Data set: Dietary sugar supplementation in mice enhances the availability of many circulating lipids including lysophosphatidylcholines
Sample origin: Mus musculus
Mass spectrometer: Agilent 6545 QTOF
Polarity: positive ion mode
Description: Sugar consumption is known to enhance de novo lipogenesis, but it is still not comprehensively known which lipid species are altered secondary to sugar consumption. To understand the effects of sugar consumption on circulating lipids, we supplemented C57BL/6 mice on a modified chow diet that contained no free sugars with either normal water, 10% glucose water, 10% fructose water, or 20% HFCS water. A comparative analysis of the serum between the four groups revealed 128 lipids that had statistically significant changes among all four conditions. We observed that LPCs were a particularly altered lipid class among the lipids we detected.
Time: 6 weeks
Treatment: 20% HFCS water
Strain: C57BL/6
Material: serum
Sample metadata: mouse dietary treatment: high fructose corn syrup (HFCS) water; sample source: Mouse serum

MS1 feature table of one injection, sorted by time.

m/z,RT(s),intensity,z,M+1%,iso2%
528.4,953,5.1e2,-,-,-
465.4,954,9.5e2,1,33,-
487.4,954,6.5e2,-,-,-
552.5,955,1.3e3,1,40,-
842.1,955,1.1e3,-,-,-
841.6,955,9.8e2,-,-,-
566.5,955,4.3e2,-,-,-
1661.1,955,4.1e2,-,-,-
843.1,956,3.4e2,-,-,-
445.4,957,8.5e2,1,38,-
842.6,957,6.1e2,-,-,-
805.6,957,5.5e2,-,-,-
850.3,957,4.1e2,-,-,-
738.6,958,1.8e3,1,46,-
577.5,958,4.6e2,-,-,-
922.6,958,1.8e3,1,58,-
872.5,958,5.1e2,-,-,-
528.4,958,4.4e2,-,-,-
870.5,959,1.8e3,-,-,-
716.6,959,8.4e2,1,42,-
1052.5,959,6.8e2,-,-,-
891.6,959,4.7e2,-,-,-
855.1,959,7.1e2,-,-,-
517.9,959,3.7e2,-,-,-
1030.5,960,9.3e2,1,62,-
912.5,960,7.6e2,-,-,-
1053.5,960,4.0e2,-,-,-
939.5,961,1.4e3,1,71,-
871.5,961,1.1e3,-,-,-
990.5,961,4.4e2,-,-,-
1074.5,961,3.9e2,-,-,-
242.9,961,6.4e2,-,-,-
751.6,962,6.1e2,-,-,-
852.7,962,4.6e2,-,-,-
264.9,962,4.1e2,-,-,-
754.5,963,1.4e3,1,55,-
1107.5,965,6.7e2,-,-,-
836.6,965,5.7e2,-,-,-
999.5,965,4.6e2,-,-,-
729.6,965,2.4e3,1,54,14
931.5,965,2.1e3,1,55,19
429.4,965,1.6e3,1,41,-
792.6,966,5.9e2,-,-,-
284.3,966,4.2e2,-,-,-
925.5,966,1.1e3,1,51,-
703.6,966,1.0e3,1,40,-
770.6,966,6.3e2,-,-,-
858.6,967,8.0e2,-,-,-
860.6,967,6.0e2,-,-,-
625.6,967,4.5e2,-,-,-
988.7,967,1.9e3,1,60,16
735.6,967,7.5e2,-,-,-
1085.5,967,6.4e2,1,38,-
908.6,967,3.5e2,-,-,-
931.6,967,3.4e2,-,-,-
787.6,968,3.9e2,-,-,-
859.6,968,5.4e2,-,-,-
755.6,969,4.7e2,-,-,-
1614.1,969,3.3e2,1,122,-
1669.1,970,5.4e2,1,103,-
1514.1,970,4.4e2,1,74,-
184.1,970,1.1e3,-,-,-
851.6,971,4.3e2,-,-,-
1691.1,971,3.3e2,1,102,-
826.6,971,1.0e3,1,64,-
936.6,971,3.8e2,-,-,-
930.6,971,3.5e2,-,-,-
767.6,972,4.3e2,-,-,-
660.5,972,3.3e2,-,-,-
840.6,972,1.5e3,1,56,-
805.1,973,2.1e3,-,-,-
786.5,973,6.9e2,-,-,-
794.1,973,6.7e2,-,-,-
761.6,973,5.8e2,-,-,-
1195.3,973,5.1e2,1,96,-
1195.8,973,7.0e2,-,-,-
1586.1,974,1.0e3,1,99,-
940.5,974,4.5e2,-,-,-
980.5,974,1.4e3,1,51,-
385.3,974,1.1e3,-,-,-
1002.5,974,6.1e2,1,65,-
862.5,975,7.9e2,1,67,-
818.6,975,7.0e2,-,-,-
332.3,976,6.8e2,-,-,-
1591.2,976,4.8e2,-,-,-
885.5,976,7.3e2,1,59,-
1612.1,976,4.1e2,-,-,-
792.6,977,7.2e2,-,-,-
705.6,977,6.8e2,-,-,-
818.1,977,1.2e3,-,-,-
603.5,977,1.1e3,1,59,-
817.6,977,1.0e3,-,-,-
863.6,977,6.8e2,1,52,-
812.6,977,4.2e2,-,-,-
846.5,978,1.6e3,1,59,-
880.6,978,8.3e2,1,52,-
1613.1,978,4.0e2,-,-,-
898.6,978,1.6e3,1,56,20
915.5,978,9.3e2,1,74,-
793.1,978,6.8e2,-,-,-
831.1,978,6.4e2,-,-,-
1028.5,978,5.0e2,-,-,-
1196.8,979,4.7e2,-,-,-
1616.2,979,3.9e2,1,94,-
738.5,979,3.8e2,-,-,-
806.1,980,1.5e3,1,31,-
790.5,980,1.1e3,1,47,-
1589.1,980,9.8e2,1,74,-
1006.5,980,7.7e2,-,-,-
724.6,980,7.6e2,-,-,-
1209.8,980,7.2e2,-,-,-
1562.1,980,4.1e2,-,-,-
1531.1,980,3.7e2,-,-,-
1209.3,980,4.5e2,1,72,-
683.6,980,4.2e2,-,-,-
522.6,980,3.9e2,-,-,-
1197.3,980,3.8e2,-,-,-
1566.2,980,1.8e3,1,111,-
723.6,981,2.5e3,-,-,-
682.6,981,8.0e2,-,-,-
795.1,981,5.7e2,-,-,-
1185.8,981,4.7e2,-,-,-
1588.1,982,8.1e2,-,-,-
770.1,982,1.0e3,-,-,-
1480.1,982,9.3e2,1,102,-
1538.6,982,4.8e2,-,-,-
484.4,982,4.2e2,-,-,-
716.4,982,3.2e2,-,-,-
865.5,983,1.9e3,-,-,-
1184.8,983,1.0e3,-,-,-
978.5,983,8.6e2,-,-,-
1184.3,983,8.2e2,1,116,-
957.5,983,8.1e2,-,-,-
1563.6,983,4.5e2,-,-,-
1563.1,983,4.4e2,-,-,-
1538.1,983,2.2e3,1,99,-
1159.8,983,1.6e3,1,44,-
1159.3,983,1.3e3,1,96,-
838.5,983,9.0e2,1,46,-
769.6,984,1.1e3,1,68,-
879.5,984,4.3e2,-,-,-
956.5,985,1.6e3,-,-,-
866.5,985,9.7e2,-,-,-
979.5,985,4.3e2,-,-,-
817.6,985,4.0e2,-,-,-
660.5,985,3.5e2,-,-,-
1000.5,986,3.9e2,-,-,-
616.5,986,3.8e2,-,-,-
1450.8,987,7.3e2,1,80,-
856.6,987,4.0e2,-,-,-
1428.9,988,8.5e2,1,76,-
794.1,989,1.3e3,-,-,-
783.1,990,3.6e2,-,-,-
1590.1,991,4.7e2,1,113,-
874.6,991,2.1e3,1,61,17
788.6,991,6.2e2,-,-,-
942.5,991,4.8e2,-,-,-
678.6,991,4.1e2,-,-,-
842.6,992,9.1e2,-,-,-
1568.2,992,7.8e2,1,83,-
332.3,992,6.3e2,-,-,-
1542.1,992,6.0e2,1,120,-
1454.9,992,4.5e2,1,72,-
748.5,992,4.1e2,-,-,-
829.6,992,3.6e2,-,-,-
790.6,992,2.0e3,-,-,-
603.5,992,4.3e2,-,-,-
572.4,992,3.5e2,-,-,-
788.6,993,1.1e3,-,-,-
1198.4,993,7.3e2,1,70,-
1186.4,993,6.4e2,-,-,-
802.6,993,6.4e2,-,-,-
1172.8,993,4.9e2,-,-,-
1026.5,993,4.5e2,-,-,-
890.6,993,1.5e3,-,-,-
1185.9,993,7.9e2,1,45,-
762.6,993,6.7e2,1,43,-
828.6,993,6.0e2,-,-,-
843.6,993,4.9e2,-,-,-
1210.9,993,4.7e2,-,-,-
764.6,993,4.6e2,-,-,-
1005.5,993,4.4e2,-,-,-
678.6,994,1.6e3,-,-,-
791.6,994,1.1e3,-,-,-
1198.9,994,6.6e2,-,-,-
1197.9,994,3.6e2,-,-,-
726.6,994,1.1e3,-,-,-
908.6,995,1.7e3,-,-,-
674.6,995,4.2e2,-,-,-
394.4,995,3.6e2,-,-,-
805.6,995,2.5e3,-,-,-
283.3,995,1.2e3,-,-,-
842.6,995,7.5e2,-,-,-
502.4,995,7.4e2,1,45,-
724.5,995,7.2e2,1,69,-
731.6,995,6.5e2,1,74,-
161.1,995,6.4e2,-,-,-
616.5,995,5.1e2,-,-,-
720.6,995,4.8e2,-,-,-
803.6,995,3.7e2,-,-,-
816.6,996,2.5e3,-,-,-
698.6,996,1.5e3,1,66,28
726.6,996,1.4e3,1,57,-
256.3,996,1.2e3,-,-,-
732.6,996,1.2e3,1,42,-
184.1,996,1.2e3,-,-,-
829.6,996,9.1e2,-,-,-
284.3,996,6.2e2,-,-,-
558.5,996,5.7e2,-,-,-
824.6,996,5.5e2,1,72,-
822.6,996,5.4e2,-,-,-
855.6,996,4.9e2,-,-,-
704.5,996,4.7e2,-,-,-
625.5,996,9.8e2,-,-,-
673.6,996,7.2e2,-,-,-
386.4,996,5.0e2,-,-,-
838.6,996,4.7e2,1,81,-
1087.5,996,4.2e2,-,-,-
479.4,996,4.1e2,-,-,-
703.6,996,3.3e2,-,-,-
177.0,997,1.9e3,-,-,-
409.3,997,1.5e3,1,44,-
619.4,997,1.2e3,1,48,-
582.5,997,1.0e3,1,41,-
933.5,997,8.6e2,1,66,-
641.5,997,7.7e2,1,48,-
220.9,997,6.6e2,-,-,-
935.6,997,6.5e2,1,67,-
930.6,997,5.9e2,1,55,-
339.3,997,3.5e2,-,-,-
390.4,997,1.2e3,1,35,-
817.6,997,1.2e3,-,-,-
846.6,997,1.1e3,1,63,-
1480.9,997,1.1e3,-,-,-
159.0,997,9.0e2,-,-,-
927.5,997,4.3e2,-,-,-
257.1,997,4.0e2,-,-,-
1109.5,997,3.4e2,-,-,-
215.0,997,3.3e2,-,-,-
257.3,997,3.2e2,-,-,-
625.6,998,8.2e2,1,39,-
686.6,998,4.8e2,-,-,-
856.6,998,1.3e3,1,47,-
371.4,998,9.3e2,-,-,-
1502.9,998,8.8e2,1,74,-
847.5,998,8.1e2,-,-,-
385.3,998,4.9e2,-,-,-
750.6,998,4.6e2,-,-,-
175.1,998,4.4e2,-,-,-
909.6,998,4.1e2,-,-,-
836.6,999,2.0e3,1,41,-
788.5,999,1.3e3,1,61,-
338.3,999,1.1e3,-,-,-
915.5,999,7.8e2,1,55,-
791.6,999,5.2e2,-,-,-
431.4,999,3.9e2,-,-,-
666.6,999,3.5e2,-,-,-
828.6,999,1.6e3,-,-,-
280.3,999,1.1e3,-,-,-
199.0,999,9.1e2,-,-,-
1481.9,999,7.3e2,1,55,-
383.3,999,5.9e2,-,-,-
1454.9,999,5.5e2,1,81,-
596.5,999,4.6e2,-,-,-
1476.9,999,4.5e2,1,74,-
165.1,999,3.6e2,-,-,-
818.6,1000,1.6e3,1,42,-
846.5,1000,1.7e3,-,-,-
283.3,1000,1.5e3,-,-,-
788.6,1000,9.2e2,-,-,-
819.1,1000,6.8e2,-,-,-
1006.5,1000,4.8e2,-,-,-
569.5,1000,4.1e2,-,-,-
716.5,1001,2.2e3,1,47,-
898.6,1001,6.8e2,1,63,-
469.4,1001,3.8e2,-,-,-
746.6,1001,2.0e3,-,-,-
1198.9,1001,3.8e2,-,-,-
1210.9,1001,3.6e2,-,-,-
876.6,1001,3.4e2,-,-,-
1568.2,1002,4.1e2,1,145,-
747.6,1003,1.0e3,-,-,-
842.6,1003,8.9e2,1,56,-
283.3,1003,9.1e2,-,-,-
1026.5,1003,4.3e2,-,-,-
1004.5,1004,7.0e2,-,-,-
983.5,1004,5.7e2,-,-,-
892.5,1004,1.2e3,1,40,-
805.6,1004,5.1e2,-,-,-
1590.1,1004,3.7e2,1,153,-
807.1,1005,1.2e3,-,-,-
864.5,1005,9.4e2,-,-,-
982.5,1005,9.4e2,-,-,-
358.3,1005,6.1e2,-,-,-
1005.5,1005,4.7e2,-,-,-
891.5,1006,2.1e3,-,-,-
942.5,1006,4.8e2,-,-,-
840.6,1007,8.6e2,1,63,-
766.6,1008,1.5e3,-,-,-
724.6,1009,5.0e2,-,-,-
716.4,1009,3.7e2,-,-,-
766.6,1010,1.8e3,1,57,18
796.6,1011,1.8e3,-,-,-
820.1,1011,4.2e2,-,-,-
528.4,1011,4.2e2,-,-,-
742.5,1011,3.7e2,-,-,-
797.6,1012,1.0e3,-,-,-
848.5,1012,6.8e2,-,-,-
484.4,1012,3.8e2,-,-,-
807.6,1012,3.4e2,-,-,-
445.4,1013,4.7e2,-,-,-
890.5,1013,3.7e2,-,-,-
900.6,1013,9.2e2,1,66,-
917.6,1013,6.8e2,1,58,-
1008.5,1014,3.8e2,-,-,-
1030.5,1014,3.2e2,-,-,-
242.9,1015,5.8e2,-,-,-
660.5,1016,4.5e2,-,-,-
774.5,1017,2.3e3,1,53,-
772.6,1017,1.5e3,-,-,-
767.6,1017,3.4e2,-,-,-
1001.5,1018,4.2e2,-,-,-
848.6,1018,3.5e2,-,-,-
652.6,1019,4.4e2,-,-,-
1087.5,1019,3.7e2,-,-,-
976.7,1019,6.5e2,1,48,-
773.6,1020,1.7e3,-,-,-
990.7,1020,4.2e2,-,-,-
818.6,1021,5.8e2,1,69,-
933.5,1021,2.2e3,1,48,18
813.6,1022,8.5e2,-,-,-
486.4,1022,8.3e2,-,-,-
794.6,1022,8.1e2,-,-,-
1109.5,1022,4.8e2,-,-,-
766.6,1022,7.7e2,1,50,-
924.3,1023,9.8e2,1,76,-
346.3,1023,7.9e2,-,-,-
793.6,1023,6.9e2,-,-,-
563.6,1023,6.2e2,1,41,-
822.6,1023,5.9e2,1,57,-
750.5,1023,2.6e3,1,56,17
926.3,1023,7.0e2,1,63,-
1215.7,1023,3.8e2,-,-,-
652.6,1023,3.7e2,-,-,-
170.2,1023,3.3e2,-,-,-
742.6,1024,9.3e2,1,56,-
718.6,1024,9.2e2,-,-,-
597.5,1024,5.8e2,-,-,-
1199.8,1024,3.9e2,1,89,-
830.6,1024,3.9e2,-,-,-
790.6,1024,1.3e3,1,56,-
369.4,1024,1.1e3,1,34,-
592.6,1024,9.1e2,1,53,-
509.5,1024,5.9e2,-,-,-
686.6,1024,5.2e2,-,-,-
418.4,1024,4.3e2,-,-,-
391.3,1024,4.2e2,-,-,-
781.6,1024,4.1e2,-,-,-
483.4,1024,3.3e2,-,-,-
265.3,1025,9.5e2,-,-,-
339.3,1025,7.4e2,-,-,-
556.5,1025,5.6e2,-,-,-
893.6,1025,4.8e2,-,-,-
864.5,1025,3.6e2,-,-,-
776.6,1025,3.6e2,-,-,-
226.2,1025,3.3e2,-,-,-
263.2,1026,5.9e2,-,-,-
778.6,1026,3.4e2,-,-,-
247.2,1026,3.4e2,-,-,-
780.6,1027,1.4e3,1,52,-
1032.5,1027,1.3e3,1,45,-
878.6,1027,1.1e3,1,53,-
893.7,1027,8.3e2,-,-,-
1054.5,1027,6.9e2,-,-,-
524.5,1027,6.3e2,-,-,-
846.1,1027,4.1e2,-,-,-
832.1,1027,3.8e2,-,-,-
798.6,1027,1.6e3,-,-,-
753.6,1027,1.1e3,1,56,-
816.6,1027,1.0e3,-,-,-
1273.4,1027,5.6e2,-,-,-
831.6,1027,5.3e2,-,-,-
1273.9,1028,8.8e2,1,54,-
1274.4,1028,7.3e2,-,-,-
776.6,1028,5.6e2,-,-,-
857.1,1028,1.8e3,1,23,-
874.6,1028,8.2e2,-,-,-
777.6,1028,5.8e2,-,-,-
1618.2,1028,3.8e2,1,116,-
1668.2,1029,2.4e3,1,113,-
385.3,1029,2.1e3,1,25,-
892.7,1029,1.6e3,-,-,-
1690.2,1029,8.8e2,1,101,-
799.6,1029,8.5e2,-,-,-
744.6,1029,4.3e2,-,-,-
821.6,1030,4.9e2,-,-,-
817.6,1030,6.2e2,-,-,-
992.6,1030,5.1e2,1,62,-
914.5,1031,9.7e2,-,-,-
845.6,1031,5.3e2,-,-,-
